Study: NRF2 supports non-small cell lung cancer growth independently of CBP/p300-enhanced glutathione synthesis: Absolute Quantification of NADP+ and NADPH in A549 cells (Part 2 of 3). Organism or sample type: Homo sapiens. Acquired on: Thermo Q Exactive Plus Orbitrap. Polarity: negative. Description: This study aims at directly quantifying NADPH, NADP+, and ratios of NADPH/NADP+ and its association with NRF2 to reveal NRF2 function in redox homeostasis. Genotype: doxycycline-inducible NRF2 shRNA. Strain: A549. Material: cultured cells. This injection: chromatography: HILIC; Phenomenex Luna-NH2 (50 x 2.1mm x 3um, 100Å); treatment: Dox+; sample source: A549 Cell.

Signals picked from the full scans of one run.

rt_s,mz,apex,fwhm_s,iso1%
160,89.025,3.1e5,8,-
162,89.025,3.1e5,2,-
163,156.057,1.8e6,3,-
163,155.947,1.5e6,3,-
163,94.981,1.2e6,3,-
163,253.021,9.8e4,65,-
164,141.012,3.2e5,5,-
164,407.281,1.5e5,63,-
164,172.951,8.8e4,11,-
164,172.081,1.2e5,5,-
164,83.025,2.5e5,5,-
164,421.003,7.5e4,15,-
165,155.002,2.8e5,3,-
165,141.026,6.9e4,5,-
166,132.982,5.5e5,6,-
166,76.970,3.4e5,7,-
166,133.015,4.1e5,3,-
166,154.954,9.9e4,12,-
167,117.020,4.5e5,7,-
167,172.081,1.1e5,7,-
167,71.014,2.8e5,3,-
167,133.015,4.4e5,5,-
168,155.947,1.7e6,4,-
168,173.958,1.1e6,19,-
168,545.017,1.1e5,34,-
168,84.952,5.9e5,4,-
168,71.014,3.3e5,6,-
168,89.025,2.9e5,9,-
169,175.043,1.7e6,6,-
169,155.947,1.5e6,2,-
169,526.351,1.6e5,6,27
169,203.068,8.6e4,6,-
170,189.052,1.4e5,6,-
170,94.981,1.1e6,3,-
170,68.996,1.5e5,55,-
171,156.057,1.4e6,4,-
171,84.952,5.5e5,5,-
171,172.081,1.0e5,11,-
171,172.951,8.3e4,11,-
171,172.082,7.9e4,9,-
171,155.947,1.6e6,4,-
171,83.025,2.7e5,1,-
172,157.944,7.0e4,47,-
173,156.057,1.3e6,7,-
173,154.954,9.7e4,12,-
173,141.013,2.8e5,6,-
174,133.015,3.8e5,4,-
175,71.014,2.6e5,2,-
175,83.025,2.6e5,4,-
175,155.947,1.7e6,1,-
175,318.077,2.3e5,4,-
175,294.889,7.9e4,21,-
176,89.025,2.8e5,6,-
177,71.014,2.5e5,3,-
178,155.947,1.7e6,2,-
178,174.041,8.7e5,1,-
178,329.031,1.0e5,4,-
178,94.981,1.1e6,8,-
178,132.982,4.8e5,10,-
178,155.002,3.2e5,8,-
179,155.947,1.6e6,2,-
179,233.924,5.4e5,34,-
179,78.959,4.1e5,1,-
179,292.946,3.6e5,45,-
179,154.955,1.1e5,9,-
179,173.958,1.2e6,18,-
179,156.057,1.1e6,3,-
179,293.892,1.0e5,24,-
180,218.963,4.2e5,58,-
180,234.922,3.3e5,45,-
180,310.903,2.4e5,25,-
180,336.051,8.5e4,3,-
180,172.081,8.2e4,13,-
180,310.957,1.0e5,32,-
180,61.021,7.6e4,8,-
180,129.020,6.8e5,9,-
180,147.030,3.0e5,4,-
180,71.014,2.9e5,3,-
180,286.912,9.8e4,59,-
180,234.929,7.1e4,28,-
181,155.947,1.7e6,4,-
181,174.955,7.8e5,59,-
181,130.051,3.9e5,2,-
181,390.000,1.4e5,2,-
181,214.915,9.8e4,37,-
181,247.976,9.2e4,3,-
181,302.099,6.2e4,3,-
181,232.011,7.7e5,2,4
181,96.970,4.4e5,2,-
181,85.030,2.6e5,9,-
181,307.997,2.6e5,3,-
181,192.018,1.8e5,3,-
181,88.041,1.8e5,2,-
181,314.014,1.2e5,3,-
181,243.062,9.5e4,3,-
181,214.969,8.5e4,35,-
182,231.062,2.6e5,3,-
182,185.057,9.2e5,3,9
182,613.141,2.1e5,3,32
182,261.073,2.1e5,2,-
182,114.056,1.3e5,3,-
183,188.057,2.0e6,3,8
183,115.004,1.1e6,4,-
183,161.046,8.9e5,2,-
183,71.014,4.7e5,2,-
183,141.025,1.1e5,20,-
183,117.020,9.9e5,4,-
183,114.020,3.6e5,2,-
183,354.012,1.0e5,2,-
183,128.036,7.7e4,4,-
183,175.025,7.0e4,3,-
184,130.051,1.9e6,3,5
184,218.067,8.5e5,3,8
184,88.041,7.3e5,3,4
184,272.009,3.1e5,3,12
184,256.044,2.2e5,3,17
184,156.031,2.1e5,3,-
184,278.026,1.5e5,2,-
184,704.043,1.0e5,3,-
184,132.031,8.4e4,3,-
184,175.038,2.8e5,3,-
184,83.025,2.7e5,15,-
184,196.023,1.4e5,3,-
184,425.984,1.1e5,2,-
184,201.077,7.9e4,7,-
184,189.077,7.4e4,6,-
184,217.072,6.7e4,5,-
184,351.518,2.4e5,3,27
184,173.046,1.5e5,8,-
184,650.039,8.8e4,3,-
185,628.057,9.6e5,3,19
185,300.049,4.8e5,3,9
185,67.344,2.3e5,2,-
185,726.026,7.0e4,3,-
185,203.056,6.8e4,5,-
185,155.947,1.2e6,2,-
185,96.960,5.5e5,3,-
185,167.002,3.3e5,4,-
185,76.970,3.1e5,3,-
185,302.534,2.7e5,3,21
185,177.040,1.3e5,13,-
185,187.062,1.1e5,7,-
185,710.060,9.4e4,3,-
185,191.056,8.7e4,6,-
185,227.093,7.0e4,3,-
185,205.072,6.3e4,7,-
185,89.025,8.7e5,3,-
185,100.041,7.8e5,2,5
185,171.042,6.0e5,3,7
185,145.051,4.0e5,7,9
185,175.061,3.3e5,12,-
185,159.067,2.3e5,7,-
185,99.046,1.9e5,3,-
185,163.025,8.2e4,4,-
185,204.051,7.7e4,3,-
185,389.517,6.9e4,2,-
185,160.025,6.8e4,3,-
185,155.035,6.5e4,2,-
186,71.014,1.7e6,2,-
186,131.035,8.5e5,5,7
186,76.970,3.1e5,3,-
186,145.015,4.7e5,2,-
186,173.082,1.1e5,8,-
187,135.019,1.3e6,2,-
187,141.012,2.8e5,12,-
187,247.040,1.3e5,4,-
187,587.031,7.4e5,3,19
187,62.786,1.4e5,2,-
187,312.986,1.1e5,3,-
187,142.021,1.8e6,27,-
187,73.030,1.5e6,5,3
187,215.018,2.6e5,3,-
187,99.009,1.5e5,4,-
187,241.012,1.4e5,3,-
187,663.017,1.4e5,3,27
187,154.997,9.9e4,3,-
187,306.980,9.4e4,3,-
187,669.034,8.4e4,3,-
187,87.009,7.4e4,3,-
188,72.993,1.0e6,3,2
188,112.041,4.0e5,2,-
188,230.982,2.7e5,2,-
188,236.988,1.7e5,3,-
188,236.999,9.1e4,2,-
188,289.102,9.0e4,3,-
188,101.025,8.5e5,2,-
188,132.031,1.0e5,3,-
188,535.038,9.4e4,2,-
188,445.256,8.2e4,3,-
188,94.981,1.0e6,3,-
188,187.098,2.6e5,6,13
188,384.957,2.0e5,4,21
188,338.067,1.9e5,3,-
188,275.089,1.1e5,3,-
188,333.092,8.6e4,3,-
189,155.947,1.3e6,2,-
189,96.960,1.8e6,4,-
189,354.062,1.3e5,3,-
189,157.015,6.9e4,8,-
189,201.114,6.8e4,5,-
189,112.041,1.6e6,2,6
189,190.018,7.8e5,2,6
189,68.051,3.1e5,3,-
189,273.038,8.0e4,2,-
190,259.023,1.0e6,3,7
190,146.018,8.2e5,2,-
190,143.035,1.8e5,11,-
190,341.026,9.2e4,3,-
190,229.012,9.2e4,2,-
190,171.030,7.3e4,9,-
190,159.030,6.9e4,10,-
190,155.947,1.6e6,2,-
190,307.113,1.1e6,3,13
190,87.045,1.0e6,2,4
190,85.030,9.4e5,3,5
190,76.970,3.6e5,1,-
190,99.046,2.8e5,3,-
190,171.007,2.4e5,2,-
190,103.004,1.4e5,3,-
190,169.051,7.8e4,10,-
190,229.135,3.5e5,3,19
190,351.102,1.4e5,3,17
190,373.084,6.3e4,2,-
190,166.997,6.3e4,3,-
191,172.026,1.5e6,3,8
191,102.028,3.0e5,3,-
191,274.130,2.8e5,3,13
191,212.130,1.3e5,4,-
191,85.030,9.9e5,5,-
191,130.023,1.4e5,10,-
192,94.981,1.1e6,6,-
192,309.171,7.9e4,8,-
192,155.947,1.5e6,2,-
192,173.958,1.1e6,3,-
192,157.051,1.4e5,12,-
192,197.007,8.3e4,2,-
193,82.954,1.1e6,3,-
193,76.970,3.5e5,4,-
193,98.956,2.7e5,3,-
193,83.025,2.6e5,12,-
193,256.119,2.5e5,3,17
193,178.964,1.8e5,3,-
193,118.942,1.4e5,3,-
193,152.918,9.3e4,4,-
193,172.950,8.7e4,5,-
193,168.991,7.1e4,6,-
193,155.947,1.8e6,2,-
193,234.976,2.0e5,13,-
193,194.928,1.6e5,3,-
193,79.958,1.5e5,3,-
193,254.950,1.4e5,4,-
193,200.946,1.1e5,4,-
193,282.949,6.8e4,3,-
193,276.932,1.7e5,6,-
194,82.954,1.0e6,4,-
194,272.089,3.1e5,3,12
194,304.061,1.6e5,3,-
194,253.021,1.1e5,11,-
194,218.964,4.4e5,12,-
194,633.128,4.2e5,3,23
194,306.067,1.8e5,2,-
194,324.043,1.7e5,3,27
194,316.060,1.3e5,3,25
194,310.957,1.2e5,12,-
194,338.049,1.1e5,3,-
194,655.110,1.0e5,3,29
194,234.929,7.8e4,8,-
194,387.027,7.4e4,50,-
194,784.151,6.8e4,3,-
195,173.958,1.3e6,3,13
195,94.981,1.1e6,5,-
195,292.946,4.2e5,12,-
195,233.978,2.8e5,13,21
195,176.047,1.1e5,12,-
195,294.889,9.6e4,9,-
195,214.969,8.4e4,13,-
195,649.093,8.1e4,3,-
195,171.067,1.9e5,9,-
195,157.944,7.2e4,12,-
195,141.012,2.6e5,10,-
196,121.030,3.7e5,9,-
196,258.922,1.0e5,31,-
196,323.029,1.0e5,3,-
196,76.970,3.5e5,2,-
196,336.899,1.1e5,12,-
196,60.017,1.9e6,1,-
197,173.958,1.3e6,6,-
197,233.924,6.4e5,12,-
197,76.970,3.4e5,2,-
197,310.903,3.1e5,12,22
197,293.892,1.2e5,12,-
197,172.951,8.9e4,6,-
197,292.892,6.2e5,12,-
197,234.922,3.9e5,12,-
197,155.002,2.9e5,2,-
197,370.869,1.4e5,13,-
197,214.915,1.1e5,12,-
197,293.946,6.4e4,12,-
199,174.947,7.0e5,2,-
199,440.948,9.1e4,4,-
199,121.030,6.0e5,4,-
199,172.951,7.6e4,5,-
199,61.021,7.2e4,3,-
200,76.970,3.3e5,4,-
200,116.929,2.1e5,10,-
200,364.961,6.6e4,4,-
200,240.871,8.3e4,3,-
200,99.926,6.4e4,11,-
201,208.935,5.1e5,13,-
201,272.884,2.4e5,2,-
201,210.932,2.3e5,12,-
201,286.912,1.6e5,2,-
201,282.958,1.5e5,5,-
201,176.896,1.1e5,3,-
201,221.046,8.1e4,5,-
201,288.909,6.9e4,2,-
201,82.954,1.1e6,5,-
201,133.015,1.0e6,3,-
201,194.906,8.8e5,3,-
201,121.030,7.2e5,6,7
201,179.035,4.3e5,4,12
201,84.952,4.1e5,17,-
201,98.974,3.6e5,2,-
201,396.957,2.6e5,1,-
201,195.051,2.5e5,2,-
201,207.030,2.2e5,12,-
201,307.081,1.5e5,2,-
201,167.002,1.4e5,6,-
201,195.906,1.3e5,3,-
201,135.046,1.2e5,10,-
201,193.050,9.8e4,3,-
201,223.025,7.1e4,12,-
201,260.893,6.7e4,4,-
201,330.902,2.0e6,1,16
201,200.987,1.7e6,6,8
201,112.938,1.6e6,1,-
201,378.098,1.3e6,1,11
201,348.913,9.4e5,1,16
201,235.913,9.0e5,2,15
201,390.869,8.4e5,1,18
201,372.858,6.5e5,1,20
201,408.880,6.1e5,1,-
201,236.911,5.7e5,1,-
201,253.924,4.6e5,1,21
201,270.935,4.4e5,1,-
201,346.056,4.3e5,2,-
201,426.890,4.0e5,1,-
201,295.880,3.6e5,1,-
201,254.921,3.2e5,2,-
201,313.891,3.1e5,2,-
201,486.857,2.2e5,1,25
201,296.877,2.2e5,1,-
201,88.988,1.6e5,2,-
201,468.846,1.5e5,1,-
201,195.030,1.3e5,4,-
201,345.088,1.3e5,1,-
201,216.903,1.2e5,1,-
201,193.015,1.1e5,15,-
201,261.008,1.1e5,2,-
201,337.133,9.6e4,2,-
201,305.045,8.6e4,4,-
201,144.046,7.5e4,3,-
201,564.834,6.4e4,1,-
201,118.999,6.3e4,2,-
201,401.078,6.3e4,4,-
202,284.948,1.8e5,1,-
202,236.024,1.2e5,10,-
202,404.054,9.7e4,2,-
202,291.084,9.2e4,2,-
202,311.169,8.9e4,2,-
202,168.991,8.8e4,3,-
202,412.873,8.5e4,3,-
202,228.921,8.1e4,1,-
202,350.901,2.6e5,1,-
202,266.968,1.3e5,3,-
202,262.925,1.1e5,11,-
202,242.991,8.4e4,3,-
202,61.020,8.1e4,2,-
202,451.027,1.7e5,1,-
202,246.960,8.3e4,13,-
202,412.857,6.5e4,7,-
203,174.939,6.3e4,3,-
203,316.869,1.1e5,7,-
203,256.950,8.3e4,10,-
203,298.932,4.1e5,9,-
203,79.958,2.1e5,5,-
203,604.071,1.3e5,2,-
203,588.076,8.0e4,3,-
203,668.767,6.5e4,7,-
203,293.928,6.5e4,6,-
203,236.912,6.4e4,3,-
204,164.957,8.0e5,9,-
204,114.933,3.0e5,3,-
204,112.004,8.3e4,3,-
204,68.014,7.1e4,4,-
204,414.847,3.8e5,7,-
204,356.862,7.1e4,6,-
204,488.878,6.5e4,5,-
204,432.857,2.3e5,7,-
204,456.848,1.3e5,9,-
